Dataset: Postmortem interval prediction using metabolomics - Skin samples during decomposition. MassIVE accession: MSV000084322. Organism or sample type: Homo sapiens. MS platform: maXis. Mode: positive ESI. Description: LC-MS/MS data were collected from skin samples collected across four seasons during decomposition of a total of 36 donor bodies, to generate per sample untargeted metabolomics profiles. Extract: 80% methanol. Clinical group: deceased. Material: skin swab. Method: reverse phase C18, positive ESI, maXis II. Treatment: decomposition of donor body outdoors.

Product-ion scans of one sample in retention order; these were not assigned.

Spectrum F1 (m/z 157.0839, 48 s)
mz | Relative
:-: | :-:
97.0286 | 6
97.0684 | 6
106.9926 | 5
114.0316 | 6
125.0120 | 7
157.0831 | 100

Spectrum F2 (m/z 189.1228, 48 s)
mz | Relative
:-: | :-:
87.1000 | 16
91.0555 | 21
97.9662 | 24
130.0925 | 35
132.1005 | 81
143.0727 | 28
143.0911 | 43
143.1151 | 100
152.9857 | 29
153.0506 | 28
159.9597 | 19
165.9875 | 29
171.0113 | 21
171.1107 | 33
173.1167 | 8
177.9688 | 22

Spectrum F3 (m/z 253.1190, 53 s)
mz | Relative
:-: | :-:
105.0338 | 60
106.0382 | 68
117.0901 | 44
120.0492 | 75
139.0526 | 100
140.0563 | 82
146.0392 | 48
149.0469 | 45
155.9657 | 58
161.8543 | 89
179.1103 | 68
191.0750 | 71
194.1082 | 68
217.0758 | 59
235.0974 | 45

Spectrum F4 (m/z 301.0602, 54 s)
mz | Relative
:-: | :-:
99.0408 | 94
128.0467 | 80
157.0760 | 82
164.9246 | 55
168.0194 | 92
168.0430 | 89
169.0608 | 100
187.0172 | 97
188.0341 | 68
189.0402 | 65
209.0899 | 68
215.0736 | 56
221.0084 | 76
224.0101 | 68
224.0969 | 21
224.1640 | 35
257.0790 | 58
259.0553 | 41
268.1679 | 70
281.0903 | 82
281.1374 | 73
285.0334 | 58

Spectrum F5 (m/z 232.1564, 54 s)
mz | Relative
:-: | :-:
132.0253 | 9
133.1119 | 9
172.0786 | 13
173.0773 | 3
188.0595 | 7
189.9295 | 5
232.1598 | 100

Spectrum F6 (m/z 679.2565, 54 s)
mz | Relative
:-: | :-:
337.0115 | 5
337.1055 | 53
338.1049 | 11
361.1559 | 4
365.1370 | 100
366.1346 | 15

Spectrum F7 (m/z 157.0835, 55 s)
mz | Relative
:-: | :-:
97.0681 | 13
106.9946 | 11
112.0825 | 12
157.0830 | 100

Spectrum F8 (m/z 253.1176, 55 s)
mz | Relative
:-: | :-:
109.1026 | 91
118.0843 | 16
163.1456 | 100
169.0476 | 85
221.7990 | 80
231.0329 | 74
237.2196 | 33

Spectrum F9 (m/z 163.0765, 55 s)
mz | Relative
:-: | :-:
105.0352 | 30
145.0845 | 10
163.0730 | 100

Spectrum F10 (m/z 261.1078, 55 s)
mz | Relative
:-: | :-:
157.0744 | 52
176.1175 | 15
215.1444 | 90
219.1422 | 66
225.1569 | 49
243.1396 | 100
259.0579 | 34

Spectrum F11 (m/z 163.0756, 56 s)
mz | Relative
:-: | :-:
105.0302 | 54
163.0728 | 100

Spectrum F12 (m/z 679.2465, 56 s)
mz | Relative
:-: | :-:
163.0715 | 4
197.0004 | 4
265.0231 | 7
315.1320 | 5
336.9908 | 6
337.1079 | 72
338.0936 | 15
365.1378 | 100
366.0927 | 6
366.1451 | 25
445.2368 | 6
485.1310 | 5

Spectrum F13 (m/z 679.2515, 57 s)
mz | Relative
:-: | :-:
337.1048 | 61
338.1072 | 15
339.1257 | 5
365.0186 | 6
365.1350 | 100
366.1366 | 22
367.1096 | 4

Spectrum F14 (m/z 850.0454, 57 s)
mz | Relative
:-: | :-:
245.9420 | 14
247.9260 | 6
259.0539 | 9
361.9301 | 11
431.9080 | 8
440.9826 | 6
460.9625 | 8
562.8970 | 7
563.7635 | 9
563.9744 | 13
583.9730 | 13
655.9474 | 7
675.8511 | 7
675.9520 | 30
677.0120 | 7
693.9802 | 6
807.7894 | 10
808.0000 | 100
809.0020 | 22
809.8667 | 7
809.9312 | 7
850.0419 | 48

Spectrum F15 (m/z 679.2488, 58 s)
mz | Relative
:-: | :-:
337.1074 | 41
338.1084 | 10
365.0707 | 4
365.1350 | 100
366.1391 | 25
367.1503 | 11
372.9629 | 5

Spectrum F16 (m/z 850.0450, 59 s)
mz | Relative
:-: | :-:
188.0781 | 12
216.9533 | 12
251.9282 | 8
264.0735 | 13
298.8266 | 8
320.9197 | 17
358.9354 | 9
371.1078 | 9
377.0683 | 9
447.7759 | 9
449.9258 | 9
503.8576 | 10
543.9520 | 9
627.9560 | 10
655.9144 | 14
675.9451 | 12
807.6770 | 12
807.9956 | 100
808.2062 | 10
808.9138 | 17
809.0025 | 30
809.9807 | 11

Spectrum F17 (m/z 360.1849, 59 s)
mz | Relative
:-: | :-:
163.0317 | 11
163.0754 | 100
163.1410 | 7
164.0788 | 30
171.8340 | 14
172.0602 | 6
231.0812 | 6
270.8665 | 11
313.1991 | 11
325.1974 | 11
335.1596 | 11
343.1563 | 9
344.1251 | 14

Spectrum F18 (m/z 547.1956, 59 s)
mz | Relative
:-: | :-:
203.0284 | 12
209.0697 | 8
233.0681 | 18
261.0587 | 9
263.1404 | 10
304.0813 | 8
337.1007 | 100
338.1139 | 16
366.1419 | 6
525.9676 | 10

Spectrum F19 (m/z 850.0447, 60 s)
mz | Relative
:-: | :-:
161.0235 | 10
167.1088 | 13
175.9807 | 9
228.9221 | 11
247.9159 | 11
299.9198 | 12
319.9452 | 9
337.1016 | 11
339.9542 | 10
389.9704 | 12
416.9367 | 10
451.9478 | 10
452.9534 | 10
543.9577 | 26
655.9728 | 10
807.7687 | 12
807.9277 | 12
808.0028 | 100
809.0027 | 14
809.0425 | 21
809.9804 | 13
850.0361 | 19

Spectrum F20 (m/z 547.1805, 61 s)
mz | Relative
:-: | :-:
205.8136 | 6
207.1291 | 8
233.0597 | 5
233.0847 | 11
234.0790 | 5
337.0339 | 9
337.1082 | 100
338.1166 | 17
339.1201 | 7
339.9021 | 7
341.9492 | 4
528.1891 | 8

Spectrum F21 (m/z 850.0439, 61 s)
mz | Relative
:-: | :-:
182.9641 | 7
236.9622 | 7
245.9266 | 9
274.9691 | 8
299.9003 | 18
306.0204 | 12
334.1587 | 8
334.9221 | 12
338.9189 | 8
386.0201 | 12
431.9402 | 10
456.8270 | 11
480.0239 | 8
564.9734 | 12
636.9685 | 11
675.9139 | 21
675.9668 | 26
807.7569 | 10
808.0072 | 100
808.9778 | 14
847.7778 | 7
850.0492 | 51

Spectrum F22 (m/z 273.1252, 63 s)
mz | Relative
:-: | :-:
176.1346 | 21
189.0476 | 16
213.2202 | 5
254.9939 | 15
255.0872 | 34
255.1171 | 100
257.1024 | 20
273.1293 | 38

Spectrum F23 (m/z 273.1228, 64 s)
mz | Relative
:-: | :-:
134.0785 | 17
176.0965 | 27
213.0382 | 27
213.0582 | 13
214.0634 | 14
255.0504 | 6
255.1129 | 100
256.1157 | 19

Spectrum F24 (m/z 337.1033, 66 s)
mz | Relative
:-: | :-:
113.0114 | 98
194.1022 | 100
205.0894 | 80
319.1105 | 100

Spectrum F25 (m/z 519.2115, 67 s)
mz | Relative
:-: | :-:
185.1203 | 6
188.0709 | 91
189.0479 | 10
205.0551 | 13
205.0971 | 100
206.0982 | 17
207.1190 | 6
279.2008 | 7
338.0890 | 7
342.9200 | 6
373.0744 | 4
451.0301 | 5

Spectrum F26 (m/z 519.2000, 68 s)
mz | Relative
:-: | :-:
132.0838 | 8
146.0557 | 8
160.0757 | 5
188.0066 | 7
188.0721 | 100
189.0716 | 10
205.0953 | 74
206.0972 | 24
283.0346 | 6
312.0812 | 4
337.1111 | 5
407.0270 | 4

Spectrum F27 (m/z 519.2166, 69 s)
mz | Relative
:-: | :-:
146.0670 | 5
163.1037 | 4
188.0474 | 14
188.0708 | 44
189.0692 | 5
205.0970 | 100
206.0831 | 7
206.1051 | 7
312.9784 | 7
338.0812 | 5

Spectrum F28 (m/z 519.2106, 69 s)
mz | Relative
:-: | :-:
146.0612 | 4
188.0388 | 4
188.0694 | 100
189.0619 | 13
189.0819 | 12
205.0954 | 95
206.1044 | 16
207.1043 | 5
275.0657 | 5
338.0042 | 6
481.1127 | 7

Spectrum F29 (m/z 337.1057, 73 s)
mz | Relative
:-: | :-:
291.1094 | 3
337.1073 | 100

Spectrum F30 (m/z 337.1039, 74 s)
mz | Relative
:-: | :-:
205.0748 | 2
337.1060 | 100

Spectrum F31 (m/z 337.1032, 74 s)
mz | Relative
:-: | :-:
188.0785 | 5
205.0881 | 5
206.1125 | 5
333.0956 | 2
337.0993 | 100

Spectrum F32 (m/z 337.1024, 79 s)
mz | Relative
:-: | :-:
333.5488 | 2
335.1744 | 1
335.5870 | 5
337.0999 | 100

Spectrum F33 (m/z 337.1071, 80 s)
mz | Relative
:-: | :-:
334.0568 | 100

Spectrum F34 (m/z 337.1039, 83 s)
mz | Relative
:-: | :-:
316.2790 | 5
337.1016 | 100

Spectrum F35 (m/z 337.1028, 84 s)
mz | Relative
:-: | :-:
165.0712 | 31
314.1014 | 100

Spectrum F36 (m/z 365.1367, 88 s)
mz | Relative
:-: | :-:
164.0807 | 100
188.0551 | 98

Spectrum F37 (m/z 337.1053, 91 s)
mz | Relative
:-: | :-:
335.1338 | 10
337.1059 | 100

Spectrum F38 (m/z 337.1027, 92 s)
mz | Relative
:-: | :-:
165.0742 | 7
251.1334 | 2
334.0872 | 2
337.1050 | 100

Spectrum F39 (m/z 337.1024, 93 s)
mz | Relative
:-: | :-:
149.0581 | 100

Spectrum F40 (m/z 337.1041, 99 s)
mz | Relative
:-: | :-:
157.5138 | 6
323.7821 | 10
337.0993 | 100

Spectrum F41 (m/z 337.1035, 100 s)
mz | Relative
:-: | :-:
289.0840 | 9
337.1045 | 100

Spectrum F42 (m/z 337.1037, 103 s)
mz | Relative
:-: | :-:
337.0932 | 97
337.1099 | 100
337.1923 | 5

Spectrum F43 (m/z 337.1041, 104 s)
mz | Relative
:-: | :-:
194.0863 | 7
337.1027 | 100

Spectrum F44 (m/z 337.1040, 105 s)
mz | Relative
:-: | :-:
221.0644 | 100

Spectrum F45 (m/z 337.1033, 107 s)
mz | Relative
:-: | :-:
336.1936 | 5
337.0378 | 16
337.1059 | 100

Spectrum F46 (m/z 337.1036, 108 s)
mz | Relative
:-: | :-:
337.0412 | 15
337.1072 | 100

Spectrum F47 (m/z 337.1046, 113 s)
mz | Relative
:-: | :-:
230.9599 | 7
337.1082 | 100

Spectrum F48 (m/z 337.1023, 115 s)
mz | Relative
:-: | :-:
336.9970 | 4
337.1012 | 100

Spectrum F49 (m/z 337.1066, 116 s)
mz | Relative
:-: | :-:
291.0636 | 3
337.1061 | 100

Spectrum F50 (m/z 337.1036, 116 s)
mz | Relative
:-: | :-:
336.9767 | 6
337.1025 | 100
337.1470 | 11

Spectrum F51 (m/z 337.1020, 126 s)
mz | Relative
:-: | :-:
251.0124 | 100

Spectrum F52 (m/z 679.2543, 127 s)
mz | Relative
:-: | :-:
191.0343 | 6
243.0928 | 13
259.0538 | 13
261.0107 | 11
261.0919 | 13
264.0732 | 13
337.0449 | 26
337.1014 | 42
338.1046 | 7
339.0868 | 10
365.0424 | 10
365.1378 | 100
366.0979 | 8
366.1363 | 48
405.0782 | 14
427.1736 | 12
485.0991 | 7
513.1519 | 11
520.2386 | 8
531.2937 | 15

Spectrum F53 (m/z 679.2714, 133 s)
mz | Relative
:-: | :-:
183.0198 | 8
243.0950 | 9
310.0050 | 6
333.0640 | 6
333.6803 | 4
337.0384 | 13
337.0981 | 65
338.0212 | 9
338.0580 | 9
338.1147 | 18
344.1414 | 9
364.9706 | 7
365.0763 | 10
365.1260 | 100
366.1125 | 7
366.1440 | 32
415.0852 | 6
677.1717 | 7

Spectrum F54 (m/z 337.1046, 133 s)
mz | Relative
:-: | :-:
258.1776 | 17
337.1079 | 100

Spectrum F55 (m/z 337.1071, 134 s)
mz | Relative
:-: | :-:
149.0313 | 100
304.1226 | 55

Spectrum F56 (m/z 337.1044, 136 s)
mz | Relative
:-: | :-:
113.0614 | 100

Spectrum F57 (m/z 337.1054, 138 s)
mz | Relative
:-: | :-:
288.1498 | 100
291.2046 | 82

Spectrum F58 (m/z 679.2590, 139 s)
mz | Relative
:-: | :-:
330.1319 | 5
336.9457 | 6
337.0159 | 8
337.0708 | 19
337.1079 | 84
338.0402 | 6
338.1161 | 17
339.1156 | 5
365.1359 | 100
366.0272 | 5
366.0871 | 7
366.1536 | 12
367.1347 | 5

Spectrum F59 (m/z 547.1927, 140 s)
mz | Relative
:-: | :-:
217.8510 | 5
233.0863 | 10
280.0860 | 12
283.0873 | 10
332.1274 | 7
337.0234 | 10
337.0502 | 26
337.1082 | 100
337.6846 | 7
337.8457 | 8
337.8921 | 4
338.1149 | 13
339.1367 | 6
357.1041 | 8
368.2269 | 10
437.2411 | 6
458.1106 | 11

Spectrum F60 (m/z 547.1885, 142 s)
mz | Relative
:-: | :-:
109.0318 | 10
225.1320 | 9
233.0726 | 19
234.0827 | 4
337.0034 | 9
337.0487 | 15
337.1083 | 100
338.1012 | 9
341.1815 | 4
358.0423 | 7
388.1129 | 9
400.1664 | 9
544.1497 | 5
547.1919 | 13

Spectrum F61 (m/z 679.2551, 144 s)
mz | Relative
:-: | :-:
233.0703 | 7
239.0919 | 5
258.3223 | 5
297.0253 | 5
336.9838 | 4
337.0561 | 9
337.1078 | 56
338.1199 | 9
339.2365 | 4
365.0406 | 5
365.1311 | 100
366.0558 | 6
366.1441 | 16
368.8237 | 4
375.9584 | 6
397.0705 | 4
487.1139 | 7

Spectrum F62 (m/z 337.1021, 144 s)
mz | Relative
:-: | :-:
157.0782 | 8
335.1380 | 2
335.2126 | 7
337.0996 | 100

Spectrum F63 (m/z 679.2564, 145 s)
mz | Relative
:-: | :-:
191.1331 | 6
231.0249 | 6
258.0504 | 6
323.0812 | 8
337.0018 | 10
337.1091 | 66
338.0929 | 14
340.1597 | 9
345.1349 | 4
363.6672 | 7
365.0343 | 5
365.1351 | 100
366.1421 | 24
410.1916 | 4
494.1587 | 5
531.3071 | 5
597.1928 | 7
605.0744 | 4
